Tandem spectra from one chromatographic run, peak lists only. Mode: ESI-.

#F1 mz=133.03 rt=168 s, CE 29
[133.00, 1000] [114.80, 52] [88.89, 9]

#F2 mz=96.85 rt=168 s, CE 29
[96.65, 1000] [52.68, 25]

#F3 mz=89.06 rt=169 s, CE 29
[88.74, 1000] [74.89, 4] [75.97, 1]

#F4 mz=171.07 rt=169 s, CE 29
[171.03, 1000] [152.93, 117] [126.96, 91] [154.04, 83] [124.91, 46]
[152.22, 24] [125.95, 9] [128.04, 6]

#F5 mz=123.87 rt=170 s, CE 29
[61.76, 1000] [79.69, 600] [123.74, 377] [78.84, 96] [104.85, 78]
[103.93, 62] [91.83, 36] [59.66, 24] [107.74, 23]

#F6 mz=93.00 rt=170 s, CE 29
[92.78, 1000] [60.95, 6]

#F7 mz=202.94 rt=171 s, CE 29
[171.02, 1000]

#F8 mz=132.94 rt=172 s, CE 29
[132.97, 1000] [114.91, 54]

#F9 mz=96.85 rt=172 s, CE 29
[96.69, 1000] [52.78, 26] [52.00, 2]

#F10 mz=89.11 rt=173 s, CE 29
[88.79, 1000] [74.93, 3]

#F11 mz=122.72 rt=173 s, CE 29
[122.79, 1000] [77.74, 77] [103.89, 57] [104.86, 44] [58.66, 42]
[59.86, 40] [93.26, 30] [93.95, 25] [90.97, 16]

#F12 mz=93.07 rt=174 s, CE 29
[92.79, 1000] [73.89, 4] [90.05, 1]

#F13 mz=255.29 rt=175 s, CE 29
[255.29, 1000] [237.16, 783] [171.05, 749] [211.03, 505] [240.89, 394]
[212.18, 246] [235.94, 235] [242.06, 199] [228.86, 182] [224.85, 156]
[238.91, 103] [194.91, 100] [238.15, 83] [193.17, 74] [227.20, 71]
[245.06, 68] [145.00, 63] [190.73, 60] [180.05, 52] [230.03, 50]
[218.93, 49] [234.21, 42]

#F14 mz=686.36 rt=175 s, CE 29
[654.33, 1000] [655.32, 277] [610.37, 64] [611.35, 22]

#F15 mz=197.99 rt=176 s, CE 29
[180.84, 1000] [197.98, 20]

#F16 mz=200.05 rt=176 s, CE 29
[182.87, 1000] [181.92, 298] [184.00, 25] [199.81, 24] [71.83, 23]

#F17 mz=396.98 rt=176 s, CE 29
[198.01, 1000]

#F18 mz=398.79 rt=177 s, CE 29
[197.91, 1000] [198.97, 725] [199.97, 236]

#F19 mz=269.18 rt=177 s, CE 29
[160.81, 1000] [100.84, 98] [112.83, 68] [158.96, 58] [142.97, 33]

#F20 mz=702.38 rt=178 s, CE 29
[670.34, 1000] [626.47, 771] [519.28, 448] [684.36, 354] [487.28, 305]
[671.32, 244] [627.45, 210] [685.43, 94] [520.26, 91] [608.44, 62]
[488.32, 58] [658.36, 57] [640.36, 53] [582.41, 47] [517.24, 34]
[652.34, 24]

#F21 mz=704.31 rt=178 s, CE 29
[671.33, 1000] [627.37, 705] [520.40, 353] [685.38, 323] [670.45, 266]
[488.28, 245] [672.29, 243] [626.50, 221] [628.36, 179] [519.40, 172]
[487.18, 140] [684.64, 100] [686.41, 97] [521.37, 72] [641.50, 52]
[659.42, 52] [609.37, 51] [489.41, 41] [583.44, 35] [518.41, 28]
[653.34, 25]

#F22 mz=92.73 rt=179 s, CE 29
[92.94, 1000] [60.93, 6]

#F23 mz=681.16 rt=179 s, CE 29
[519.05, 1000] [357.26, 96]

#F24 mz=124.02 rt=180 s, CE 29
[61.73, 1000] [79.64, 857] [123.84, 433] [104.93, 197] [103.93, 75]
[91.83, 69] [90.64, 38] [59.93, 34] [92.96, 22]

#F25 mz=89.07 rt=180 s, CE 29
[88.77, 1000] [87.89, 120]

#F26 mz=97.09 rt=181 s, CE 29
[96.73, 1000] [52.74, 32]

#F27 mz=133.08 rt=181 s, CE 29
[132.96, 1000] [114.92, 46] [88.97, 12] [100.93, 6]

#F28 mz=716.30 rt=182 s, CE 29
[684.36, 1000] [685.35, 61] [608.38, 27]

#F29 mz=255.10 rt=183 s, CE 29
[240.08, 1000] [254.96, 544] [212.05, 302] [241.11, 163] [211.07, 75]
[237.06, 55] [213.05, 54] [167.76, 22]

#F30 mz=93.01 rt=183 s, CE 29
[92.73, 1000] [60.99, 4] [75.95, 2]

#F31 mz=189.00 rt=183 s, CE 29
[144.84, 1000] [145.83, 22]

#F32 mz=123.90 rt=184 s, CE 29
[61.69, 1000] [79.64, 646] [123.88, 419] [79.01, 136] [104.86, 132]
[90.90, 54] [105.89, 41] [91.85, 40] [59.77, 36] [103.87, 35]

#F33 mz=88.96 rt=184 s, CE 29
[88.68, 1000] [87.70, 108]

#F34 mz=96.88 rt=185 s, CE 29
[96.75, 1000] [52.78, 28]

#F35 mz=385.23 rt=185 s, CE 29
[223.02, 1000] [205.12, 917] [152.88, 886] [160.95, 490] [158.88, 56]
[178.90, 42] [142.95, 37] [112.93, 35]

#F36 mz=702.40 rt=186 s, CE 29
[626.47, 1000] [670.28, 861] [684.40, 361] [487.28, 308] [519.35, 284]
[671.31, 176] [627.45, 159] [685.42, 66] [520.44, 47] [608.37, 41]
[488.32, 36] [658.33, 34] [517.36, 34] [652.26, 29] [640.43, 27]
[582.31, 26]

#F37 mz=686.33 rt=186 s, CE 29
[654.31, 1000] [655.32, 266] [610.36, 45] [609.30, 22]

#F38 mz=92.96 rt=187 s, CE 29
[92.69, 1000] [91.91, 152]

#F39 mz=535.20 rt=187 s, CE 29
[503.29, 1000] [504.27, 165] [435.30, 37]

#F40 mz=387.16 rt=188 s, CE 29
[161.00, 1000] [178.87, 528] [207.07, 504] [225.09, 501] [142.94, 107]
[189.12, 67] [158.92, 66] [112.74, 44] [118.79, 40] [368.99, 39]
[122.97, 24] [328.67, 23] [124.96, 21] [163.06, 20]

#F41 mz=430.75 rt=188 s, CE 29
[387.21, 1000] [215.07, 258] [373.13, 196] [267.11, 165] [385.22, 120]
[413.37, 102] [412.49, 87] [269.27, 87] [185.14, 81] [420.48, 78]
[268.14, 78] [160.89, 60] [134.07, 53] [402.95, 51] [422.27, 50]
[367.00, 47] [178.86, 47] [403.95, 38] [190.96, 38] [368.86, 35]
[372.25, 34] [277.16, 34]

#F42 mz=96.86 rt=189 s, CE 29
[96.65, 1000] [52.68, 28]

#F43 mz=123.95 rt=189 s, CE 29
[61.62, 1000] [79.62, 652] [123.83, 378] [104.90, 88] [103.82, 44]
[91.87, 27] [96.69, 25] [90.62, 24]

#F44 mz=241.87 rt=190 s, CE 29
[224.95, 1000]

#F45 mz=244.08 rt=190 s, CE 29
[226.95, 1000] [226.13, 159] [227.87, 91]

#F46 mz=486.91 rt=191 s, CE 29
[241.88, 1000] [243.91, 884] [242.89, 115] [224.86, 50] [226.92, 38]

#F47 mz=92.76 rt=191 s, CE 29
[92.95, 1000] [91.82, 117]

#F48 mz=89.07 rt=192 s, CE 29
[88.75, 1000] [87.75, 106]

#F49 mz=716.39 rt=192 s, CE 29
[684.42, 1000] [685.39, 347] [517.29, 81] [698.33, 73] [640.39, 57]
[519.42, 36] [672.45, 28] [699.53, 28] [666.35, 24] [518.43, 23]
[652.25, 21]

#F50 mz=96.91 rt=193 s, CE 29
[96.76, 1000] [52.58, 29]

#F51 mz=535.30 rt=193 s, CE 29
[503.23, 1000] [504.19, 135] [517.33, 68] [435.44, 24]

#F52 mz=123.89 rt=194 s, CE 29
[61.73, 1000] [79.77, 569] [123.76, 509] [79.13, 317] [104.79, 180]
[105.77, 32] [103.78, 31] [59.84, 25] [91.89, 24] [92.95, 24]
[90.76, 22]

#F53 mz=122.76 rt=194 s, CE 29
[122.81, 1000] [77.78, 84] [90.73, 69] [58.84, 57] [104.93, 43]
[59.76, 40] [92.71, 39] [93.90, 27] [80.09, 7]

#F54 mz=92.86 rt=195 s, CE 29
[92.79, 1000] [91.81, 110]

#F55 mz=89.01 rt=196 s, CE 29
[88.80, 1000] [87.82, 88]

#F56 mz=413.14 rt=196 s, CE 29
[178.98, 1000] [142.98, 494] [161.00, 385] [130.86, 115] [148.77, 77]
[395.10, 43] [124.91, 39] [361.29, 30] [251.25, 30] [299.03, 24]
[388.10, 22] [383.12, 21]

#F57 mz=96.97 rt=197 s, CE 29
[96.69, 1000] [52.70, 34]

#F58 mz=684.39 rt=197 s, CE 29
[608.31, 1000] [609.44, 338] [652.26, 286] [640.31, 104] [653.49, 78]
[641.35, 33] [656.35, 22]

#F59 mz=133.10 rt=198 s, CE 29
[132.84, 1000] [114.90, 62] [88.91, 8] [100.91, 5]

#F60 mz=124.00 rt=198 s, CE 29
[61.71, 1000] [79.70, 600] [123.87, 457] [104.90, 61] [91.80, 33]
[103.96, 32] [59.81, 30] [78.45, 28]

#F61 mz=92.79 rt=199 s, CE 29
[92.69, 1000] [91.86, 205]

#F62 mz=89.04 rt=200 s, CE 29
[88.75, 1000] [76.98, 1] [58.93, 1]

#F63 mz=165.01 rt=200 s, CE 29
[146.88, 1000] [148.91, 583] [136.94, 546] [120.90, 373] [132.90, 340]
[164.90, 282] [92.76, 278] [100.92, 219] [135.79, 204] [73.48, 154]
[135.11, 138] [119.95, 133] [148.10, 131] [86.94, 123] [74.88, 107]
[149.73, 102] [90.61, 93] [131.97, 89] [102.89, 88] [101.89, 86]
[118.81, 79] [133.92, 74]

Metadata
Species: Nicotiana tabacum
Sample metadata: method: LC-MS negative ion mode, Thermo LTQ; material: leaf; strain: White Burley
Study: M-CMV infected Nicotiana tabacum
Accession: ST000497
